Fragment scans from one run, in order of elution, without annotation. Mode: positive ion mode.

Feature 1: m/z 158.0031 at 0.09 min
(153.9582 10) (149.9871 7) (146.9635 20)
(135.9473 13) (131.9762 21) (128.9527 28)
(125.9629 6) (125.0044 100) (116.0723 8)
(115.9811 3) (114.0567 3) (113.9655 19)
(107.9522 5) (106.9937 45) (97.0093 35)
(90.9493 9) (88.9700 6) (78.9985 8)

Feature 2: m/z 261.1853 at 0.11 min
(261.1844 100) (255.9345 3) (239.9837 4)
(224.8519 3) (205.1248 11) (205.1063 4)
(177.9855 25) (155.9747 43) (154.9679 5)
(149.0234 25) (137.9652 7) (120.0822 7)
(113.9654 3) (102.9500 3) (84.9613 3)

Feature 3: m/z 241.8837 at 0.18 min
(135.1672 4) (123.0818 8) (121.1017 4)
(106.0379 4) (105.0339 100) (99.0456 4)
(97.1021 5) (95.0867 6) (95.0505 5)
(83.0869 5) (81.0714 5)

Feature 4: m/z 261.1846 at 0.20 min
(219.1769 12) (205.1259 53) (166.0464 11)
(163.1132 14) (149.0235 100) (116.0540 17)
(97.9509 11) (97.0722 10)

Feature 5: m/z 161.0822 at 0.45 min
(161.0843 100) (144.0566 3) (134.0714 16)
(133.1023 3) (121.0643 25) (120.0558 79)
(119.0606 17) (111.0570 9) (108.0567 6)
(107.0617 3) (105.0711 4) (105.0347 7)
(96.0448 23) (95.0609 18) (93.0452 49)
(92.0508 9) (81.0459 3) (79.0299 13)

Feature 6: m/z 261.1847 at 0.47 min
(261.1847 100) (205.1242 6) (149.0235 28)
(120.0822 4) (116.0537 3)

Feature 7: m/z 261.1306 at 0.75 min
(261.1305 100) (256.9443 5) (244.9386 1)
(238.9335 5) (237.9079 8) (209.1431 1)
(205.1239 2) (197.1313 1) (149.0251 6)
(120.0816 1) (84.9611 6) (79.0792 1)

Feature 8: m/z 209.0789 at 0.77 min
(209.0822 26) (204.9767 5) (203.9382 100)
(200.9217 69) (192.1045 21) (190.9344 22)
(186.9679 43) (185.9716 9) (185.9273 29)
(184.9724 9) (177.0568 10) (151.0393 16)
(149.0598 29) (105.0711 5) (95.0870 4)
(93.0712 10) (87.0452 5) (84.9611 18)

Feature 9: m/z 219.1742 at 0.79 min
(219.1778 100) (214.9533 13) (205.1624 4)
(203.1462 17) (203.1291 4) (198.0034 10)
(197.9424 5) (196.9401 83) (195.9432 60)
(194.9433 21) (174.9848 17) (172.9549 9)
(165.0923 4) (165.0557 4) (161.1340 3)
(105.0347 4) (90.9772 49) (84.9602 19)

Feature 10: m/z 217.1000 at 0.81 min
(212.9541 9) (200.1280 2) (195.9429 13)
(194.9434 100) (193.9474 8) (176.9326 5)
(172.9541 1) (172.9406 1) (157.0258 3)
(84.9601 2)

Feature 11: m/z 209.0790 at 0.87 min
(209.0821 42) (204.9782 7) (203.9383 100)
(200.9183 78) (192.1046 38) (191.0726 6)
(190.9344 27) (186.9651 49) (186.9384 14)
(185.9901 6) (185.9728 7) (185.9276 29)
(177.0565 11) (176.9829 11) (151.0411 20)
(149.0600 33) (105.0715 14) (84.9611 32)

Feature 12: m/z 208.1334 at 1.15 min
(208.1364 54) (204.9773 4) (203.9381 73)
(192.1017 20) (191.0735 10) (186.9678 42)
(185.9720 9) (185.9278 24) (184.9691 100)
(177.0563 5) (176.9827 4) (174.9847 25)
(151.0401 4) (150.0661 8) (149.0597 61)
(121.0658 4) (105.0712 5) (84.9603 19)

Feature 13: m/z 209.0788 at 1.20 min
(209.0823 32) (203.9383 100) (200.9186 92)
(199.9253 7) (192.1049 30) (190.9367 29)
(186.9679 61) (186.9387 7) (185.9281 42)
(182.9104 6) (177.0565 11) (176.9827 12)
(151.0396 23) (150.0652 9) (149.0616 40)
(118.0508 7) (102.9716 6) (84.9604 29)

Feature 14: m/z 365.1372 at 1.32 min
(365.1376 100) (309.6954 7) (277.0983 10)
(154.9615 6) (140.0694 14) (90.9779 11)

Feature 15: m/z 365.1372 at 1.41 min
(365.1368 100) (321.1245 7) (140.0693 11)
(120.0824 8) (99.8937 5) (90.9777 10)

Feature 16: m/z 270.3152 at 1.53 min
(270.3150 100) (266.9156 13) (259.8758 2)
(248.9046 17) (246.8847 3) (238.9184 4)
(228.9154 5) (220.9086 10) (210.9230 5)
(200.9212 3) (195.1402 3) (192.9134 18)
(186.2231 7) (174.9018 8) (151.0771 2)
(95.0868 3) (84.9612 14) (81.0712 3)

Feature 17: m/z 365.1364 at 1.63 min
(365.1359 100) (278.7726 7) (90.9778 14)
(88.0560 7) (86.0977 6)

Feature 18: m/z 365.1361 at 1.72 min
(365.1357 100) (277.9276 6) (140.0698 22)
(134.1270 6) (129.1301 5) (90.9779 12)

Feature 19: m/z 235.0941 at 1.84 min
(235.0937 21) (231.9329 12) (230.9621 3)
(219.9356 4) (213.9258 68) (207.0556 3)
(206.9819 9) (203.9413 10) (201.9256 15)
(183.9145 19) (179.1082 6) (177.0921 7)
(177.0571 11) (121.0658 4) (117.9978 13)
(99.9874 13) (86.0969 100) (84.9612 9)

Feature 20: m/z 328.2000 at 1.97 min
(318.8997 6) (311.1708 7) (306.8915 11)
(300.8908 5) (283.1750 51) (281.9035 6)
(213.1632 20) (207.1241 52) (185.1649 38)
(177.1143 18) (173.1532 4) (166.0873 5)
(165.1160 20) (136.0759 100) (133.0860 52)
(124.0874 38) (89.0602 95) (86.0979 40)

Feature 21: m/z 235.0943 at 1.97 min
(235.0942 38) (231.9325 17) (219.9364 11)
(213.9225 100) (212.9674 4) (207.0575 12)
(206.9808 6) (203.9386 18) (201.9253 25)
(201.9055 5) (183.9129 26) (179.1085 9)
(177.0937 10) (177.0549 20) (117.9992 20)
(99.9875 20) (86.0970 53) (84.9610 12)

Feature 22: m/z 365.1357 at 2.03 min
(300.3663 26) (243.8724 26) (206.9310 28)
(173.1315 35) (140.0696 100) (90.9777 56)
(77.9644 26)

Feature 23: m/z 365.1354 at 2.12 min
(269.1270 29) (140.0695 55) (101.1235 32)
(90.9780 100)

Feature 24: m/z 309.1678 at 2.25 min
(309.1723 100) (301.9630 3) (291.1619 4)
(286.9315 3) (247.0289 7) (191.1087 4)
(175.0775 15) (147.0817 4) (117.9439 3)

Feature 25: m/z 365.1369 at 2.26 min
(307.8563 62) (275.1832 60) (206.9329 77)
(140.0697 100) (131.1357 59) (78.9540 51)

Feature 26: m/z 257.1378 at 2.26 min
(257.1406 52) (252.9208 4) (235.9542 3)
(234.9556 29) (231.0562 9) (228.9153 4)
(218.9302 3) (217.9622 9) (215.0621 3)
(200.9201 4) (198.1897 3) (194.9460 5)
(184.8178 3) (141.0732 3) (140.0700 100)
(105.0348 5) (89.0609 3) (84.9608 4)

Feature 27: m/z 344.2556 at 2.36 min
(302.3527 5) (220.9909 4) (213.1628 36)
(199.1829 16) (186.1696 8) (185.1646 85)
(163.0779 4) (133.0876 5) (107.8953 4)
(89.0604 4) (86.0970 100)

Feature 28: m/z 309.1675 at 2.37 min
(291.1610 100) (286.9257 58) (281.9046 22)
(273.1500 21) (257.1219 26) (245.1246 20)
(181.0867 19) (175.8873 17) (175.0777 86)
(149.0978 17) (145.1028 21) (137.0963 20)
(81.0711 19) (80.8719 16)

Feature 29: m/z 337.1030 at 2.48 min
(319.1548 7) (315.8875 13) (296.1550 14)
(279.0661 7) (251.0681 7) (231.8486 7)
(199.1126 8) (150.0767 6) (149.0709 100)
(120.0822 28) (89.0607 10) (76.9986 5)

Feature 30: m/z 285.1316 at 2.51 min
(285.1310 100) (281.9005 6) (245.0732 4)
(240.9122 6) (222.9031 5) (193.8200 3)
(99.0821 3) (95.0865 5) (84.9608 7)
(82.0018 3) (76.9998 3)

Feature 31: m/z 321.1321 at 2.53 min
(321.1309 100) (277.1012 1) (274.9203 2)
(187.0608 1) (107.0871 1) (86.0981 1)
(84.9613 1)

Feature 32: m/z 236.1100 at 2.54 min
(236.1077 6) (231.9365 16) (219.9351 9)
(219.1403 4) (214.9263 5) (213.9225 100)
(203.9411 16) (201.9223 20) (183.9126 22)
(179.1085 5) (177.0928 4) (177.0571 13)
(161.0974 4) (159.0650 44) (149.0608 4)
(109.1021 6) (87.0452 4) (84.9610 12)

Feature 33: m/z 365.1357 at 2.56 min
(224.9430 68) (173.0982 53) (164.1289 55)
(140.0689 77) (137.0472 58) (111.0820 45)
(90.9778 100)

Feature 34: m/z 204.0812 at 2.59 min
(204.0807 100) (163.9417 1) (163.0007 1)
(159.1187 1) (149.0254 3) (148.0882 1)
(147.0821 2) (141.9799 6) (140.9837 1)
(139.9822 25) (131.9759 2) (129.1401 2)
(116.9677 4) (113.9653 5) (112.1137 3)
(107.0616 1) (84.9612 4) (80.9459 1)

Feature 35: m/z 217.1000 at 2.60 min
(212.9578 10) (203.1456 3) (195.9437 15)
(194.9469 100) (193.9509 8) (190.9658 3)
(177.0941 19) (176.9740 3) (176.9361 7)
(172.9533 16) (172.1349 3) (164.0861 6)
(157.0284 15) (155.0718 3) (154.9436 3)
(149.0142 6) (126.1289 5) (84.9609 3)

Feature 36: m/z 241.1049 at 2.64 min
(241.1046 100) (219.9578 2) (218.9642 2)
(217.9593 14) (197.0148 2) (195.9462 2)
(194.9433 20) (181.0511 2) (133.0777 2)
(127.0377 3) (121.1025 2) (115.0769 5)
(113.9649 2) (111.0811 1) (109.0664 2)
(106.0381 2) (105.0338 72) (95.0865 4)

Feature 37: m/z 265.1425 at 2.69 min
(265.1454 100) (249.1503 6) (247.1364 6)
(220.9084 9) (219.1407 5) (209.1186 6)
(206.1178 26) (201.1299 16) (187.0780 5)
(161.0976 8) (159.1183 7) (136.0758 32)
(133.1030 6) (131.0717 7) (120.0825 18)
(109.1026 6) (107.0870 6) (95.0869 7)

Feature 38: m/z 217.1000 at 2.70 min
(212.9573 11) (203.1461 3) (201.1662 3)
(199.1509 3) (195.9432 15) (194.9435 100)
(193.9494 7) (190.9657 4) (177.0909 13)
(176.9351 4) (172.9539 23) (172.1355 8)
(159.1192 10) (157.0282 18) (154.9435 8)
(145.1027 7) (131.0872 3) (131.0093 4)

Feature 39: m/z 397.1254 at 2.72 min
(397.1253 100) (352.9819 8) (337.1949 7)
(148.1324 5) (140.0698 14) (129.9975 6)
(129.9879 6) (86.0979 6)

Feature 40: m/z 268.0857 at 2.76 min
(264.0830 8) (263.0800 58) (251.0393 3)
(249.1473 1) (246.0726 12) (245.0694 100)
(228.0617 6) (227.0588 44) (209.0479 5)
(189.0436 5) (181.1015 2) (171.0328 5)
(136.0617 2) (105.0336 3) (95.0856 2)
(81.0704 1)

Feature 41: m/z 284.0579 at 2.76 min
(279.0518 6) (263.0794 5) (263.0482 2)
(262.0444 17) (261.0417 100) (261.0027 3)
(245.0695 7) (243.0309 9) (227.0586 3)
(225.0205 8) (215.1867 4) (198.1604 4)
(187.0050 8) (156.1402 4) (151.9784 2)
(147.1185 2) (114.1040 2) (90.9480 3)

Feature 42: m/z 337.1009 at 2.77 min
(319.1906 14) (319.1570 11) (296.1548 50)
(279.1046 11) (279.0689 11) (264.9595 10)
(177.0582 11) (149.0727 100) (121.0666 8)

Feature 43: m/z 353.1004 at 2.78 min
(353.0990 100) (335.2233 14) (313.8845 4)
(308.8989 27) (295.1717 4) (231.1438 5)
(230.1400 55) (192.7710 3) (148.0884 7)
(140.0693 5) (137.0615 13) (124.0883 15)
(90.9774 4)

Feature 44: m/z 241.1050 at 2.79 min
(241.1044 100) (218.9617 3) (217.9591 13)
(200.2029 2) (197.0702 2) (196.9426 3)
(194.9435 18) (168.0596 10) (155.9759 2)
(137.0603 2) (127.0379 3) (113.9646 2)
(107.0871 2) (106.0382 3) (105.0338 84)
(95.0503 2) (84.9607 2) (81.0708 3)

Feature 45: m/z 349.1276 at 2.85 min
(349.1271 100) (282.9086 3) (240.7920 2)
(217.1253 2) (198.2342 1) (195.1953 1)
(174.0740 2) (173.0687 16) (149.0608 2)
(139.8339 1) (93.0714 1) (90.9781 9)
(84.9611 2)

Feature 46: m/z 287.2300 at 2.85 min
(243.0680 2) (242.2149 2) (237.9125 4)
(220.9378 10) (185.1729 13) (184.1696 100)
(166.0999 10) (165.1159 6) (158.9661 2)
(153.0199 2) (149.0245 2) (148.0891 1)
(140.1435 8) (127.1133 5) (124.0871 10)
(107.0504 2) (90.9772 25) (84.9608 1)

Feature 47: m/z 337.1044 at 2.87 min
(337.1040 100) (319.1187 1) (315.8872 2)
(296.1550 2) (279.1042 1) (263.1848 1)
(232.9297 1) (149.0731 6) (149.0625 1)
(129.0486 1) (113.9188 1) (98.9928 1)
(95.0871 1) (84.9614 1) (81.0711 1)
(80.9491 2)

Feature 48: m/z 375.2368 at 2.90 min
(375.2352 100) (356.2177 2) (350.8585 2)
(349.3674 2) (203.0720 3) (201.0664 11)
(157.0673 2) (151.0393 14) (149.0615 2)
(137.0612 7) (125.0382 2) (116.8759 1)
(107.0876 2)

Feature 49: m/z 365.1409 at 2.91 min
(365.1444 100) (251.1294 9) (224.9422 7)
(205.0636 7) (140.0701 10) (90.9777 18)
(81.0709 8)

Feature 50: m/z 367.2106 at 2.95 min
(367.2083 100) (151.0885 16) (140.0692 6)
(95.0868 4)

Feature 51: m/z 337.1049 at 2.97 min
(337.1041 100) (315.8888 1) (296.1544 3)
(287.8986 1) (276.1677 1) (172.0719 1)
(149.0730 8) (148.0882 1) (95.0558 1)
(93.0710 1) (89.8909 1) (77.9489 1)

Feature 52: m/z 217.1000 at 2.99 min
(212.9523 22) (203.1458 8) (200.1301 4)
(199.1533 7) (198.1520 14) (195.9457 14)
(194.9433 100) (189.0940 9) (184.9582 4)
(177.0927 4) (176.9348 3) (172.9530 21)
(172.1361 10) (166.9480 4) (159.1178 3)
(157.0282 17) (154.9440 5) (135.1185 3)

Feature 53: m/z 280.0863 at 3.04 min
(275.0798 48) (275.0523 4) (258.0768 12)
(257.9702 3) (257.0694 100) (257.0454 6)
(256.9116 5) (239.0592 20) (223.1145 5)
(221.0506 4) (213.0824 3) (200.9207 4)
(149.0238 24) (135.0820 11) (109.1022 4)
(107.0869 4) (95.0868 3) (84.9614 10)

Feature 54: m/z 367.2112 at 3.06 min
(367.2094 100) (291.8051 5) (281.0190 4)
(232.9304 4) (163.0775 4) (151.0880 5)
(140.0695 5) (101.9478 4) (90.9778 9)

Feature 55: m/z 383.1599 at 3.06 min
(365.1551 37) (323.1334 100) (309.0918 26)
(296.6868 25) (291.1047 55) (263.1107 24)
(253.1009 37) (218.0838 23) (140.0695 31)
(110.0723 50)

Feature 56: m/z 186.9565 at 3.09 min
(181.9507 59) (177.0185 31) (165.9839 28)
(163.9424 89) (163.1171 77) (153.9581 25)
(146.9612 40) (145.1059 24) (135.9471 22)
(128.9525 51) (123.9455 58) (105.9363 35)
(95.0165 32) (93.0380 38) (90.9492 36)
(88.0230 100) (84.9602 79) (79.0215 35)

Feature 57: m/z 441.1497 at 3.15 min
(441.1502 100) (383.1547 5) (354.8940 3)
(329.0354 3) (301.1188 19) (203.0664 3)
(202.0599 30) (140.0689 7)

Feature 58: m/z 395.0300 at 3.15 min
(385.0491 100) (370.0314 9) (368.0454 12)
(367.0389 62) (355.0476 9) (249.1801 6)
(232.9298 6) (140.0703 6) (124.0888 5)

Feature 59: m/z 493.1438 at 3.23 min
(392.7086 2) (311.1142 3) (310.1076 29)
(185.0834 2) (179.2312 2) (140.0696 6)
(139.0726 85) (127.0727 100) (90.9778 2)

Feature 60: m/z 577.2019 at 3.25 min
(577.2053 100) (445.3174 5) (381.1369 17)
(380.1280 7) (219.0657 20) (140.0695 9)

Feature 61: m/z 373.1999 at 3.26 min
(373.1986 100) (370.8759 3) (314.8788 4)
(251.9396 3) (213.1635 3) (185.9125 3)
(143.0718 6) (120.0634 3) (105.0710 3)
(90.9780 4) (86.0976 5) (79.9629 2)

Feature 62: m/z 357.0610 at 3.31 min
(357.0599 100) (343.0457 3) (342.0365 7)
(314.0470 3) (312.0645 3) (311.0544 13)
(299.0964 3) (298.0508 1) (297.0446 1)
(270.0562 1) (267.0676 1) (255.0648 7)
(245.0476 1) (235.0411 1) (220.9378 1)
(137.0613 1) (90.9780 3) (86.0977 1)

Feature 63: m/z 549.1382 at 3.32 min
(532.1460 12) (531.1392 36) (332.0884 11)
(331.0871 100) (301.0719 11) (271.0644 10)
(257.0831 24) (255.0679 13) (239.0745 10)
(232.0711 7) (231.0687 43) (229.0881 9)
(215.0723 24) (155.0682 7) (149.0614 8)
(140.0694 14) (137.0610 11) (95.0141 11)

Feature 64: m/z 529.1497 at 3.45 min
(500.1518 17) (499.1394 29) (482.1403 12)
(481.1254 25) (479.1168 6) (468.1216 5)
(467.1217 12) (439.1236 5) (323.0945 9)
(311.0959 23) (310.0820 42) (309.0753 100)
(299.0911 28) (295.0615 26) (203.0366 13)
(201.0552 24) (189.0567 7) (140.0681 27)

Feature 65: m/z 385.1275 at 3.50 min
(367.1230 4) (339.1960 4) (232.9303 5)
(232.0720 11) (231.0650 81) (189.1141 5)
(175.0773 9) (168.0748 8) (167.0702 100)
(160.0531 4) (143.0718 9) (125.0611 12)
(124.0530 9) (111.0822 4) (107.0494 58)
(86.0978 11) (83.0865 5) (79.0555 12)

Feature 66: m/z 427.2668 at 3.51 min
(427.2661 100) (396.9576 1) (204.9389 1)
(192.9068 1) (183.1004 1) (167.0577 1)
(141.0247 1) (140.0692 1) (133.0659 1)
(121.1023 1) (93.0774 1) (86.0977 1)

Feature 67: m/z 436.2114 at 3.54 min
(418.2039 4) (264.0685 3) (255.1823 7)
(254.1747 35) (240.0681 10) (236.1681 7)
(227.1859 2) (226.1797 19) (209.1748 4)
(208.1727 26) (184.0486 3) (183.0433 100)
(179.1452 5) (126.0220 48) (115.0518 13)
(95.0869 5) (87.0565 2) (81.0712 7)

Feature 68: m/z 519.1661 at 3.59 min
(501.1582 26) (469.1284 19) (460.1466 26)
(459.1433 72) (444.1265 13) (428.1293 19)
(427.1173 59) (412.1022 13) (395.0906 28)
(301.1117 18) (259.0961 26) (258.0885 20)
(257.0805 100) (247.1005 19) (231.0653 18)
(215.0734 14) (213.0580 12) (201.0545 27)

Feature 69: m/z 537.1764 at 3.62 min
(521.1080 67) (502.1669 17) (501.1591 27)
(489.1620 39) (459.1440 70) (427.1250 52)
(301.0648 17) (300.0614 75) (299.0918 23)
(299.0661 100) (283.0997 20) (258.0881 21)
(257.0813 93) (223.0657 19) (201.0565 35)
(167.0573 42) (140.0697 39) (137.0612 17)

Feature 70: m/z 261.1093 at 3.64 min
(256.9424 32) (256.8853 27) (241.1050 26)
(238.9324 37) (237.9118 33) (221.1657 30)
(219.0828 26) (201.1654 30) (178.0336 22)
(175.0285 23) (159.0806 18) (149.0251 91)
(149.0140 19) (116.0542 27) (95.0863 18)
(90.9780 88) (84.9611 100)

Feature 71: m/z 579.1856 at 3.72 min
(355.1242 23) (337.1065 24) (326.1099 21)
(325.1065 77) (311.0947 18) (310.0829 42)
(309.0810 15) (293.0857 13) (292.0771 13)
(224.0663 13) (223.0598 64) (201.0573 16)
(175.0390 35) (167.0726 37) (157.0649 18)
(134.0698 12) (133.0648 100) (107.0505 14)

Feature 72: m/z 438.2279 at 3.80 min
(264.0675 3) (257.1968 3) (256.1905 38)
(240.0684 7) (238.1839 2) (228.1958 14)
(210.1854 10) (201.2438 12) (200.2371 33)
(185.0413 3) (184.0488 7) (183.0433 100)
(182.1647 3) (181.1587 15) (140.0692 3)
(126.0220 54) (115.0517 15) (109.1019 2)

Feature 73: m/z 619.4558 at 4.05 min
(561.4199 27) (560.4062 74) (543.4089 16)
(542.3956 31) (492.3605 34) (491.3470 100)
(474.3393 32) (473.3372 92) (349.2156 6)
(323.2381 8) (306.2057 62) (305.2271 14)
(289.0884 6) (288.1965 6) (238.1836 14)
(221.1753 10) (220.1695 73) (133.1023 6)

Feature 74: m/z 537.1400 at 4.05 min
(492.1374 30) (491.1331 100) (476.1101 12)
(475.1093 4) (459.1168 8) (458.1049 7)
(344.9817 4) (343.0867 9) (301.0651 4)
(300.0679 9) (299.0611 33) (223.0664 7)
(177.0553 5) (167.0579 12) (147.0453 4)
(140.0692 3) (137.0607 4) (91.0587 4)

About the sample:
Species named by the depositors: Homo sapiens
Mass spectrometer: Q Exactive
Preparation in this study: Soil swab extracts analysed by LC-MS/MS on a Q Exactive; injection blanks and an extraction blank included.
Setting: pine forest
Treatment: corpse decomposition
Time: 10 days since placement
Material: soil beneath corpse left hip
Health: post rupture
Dataset: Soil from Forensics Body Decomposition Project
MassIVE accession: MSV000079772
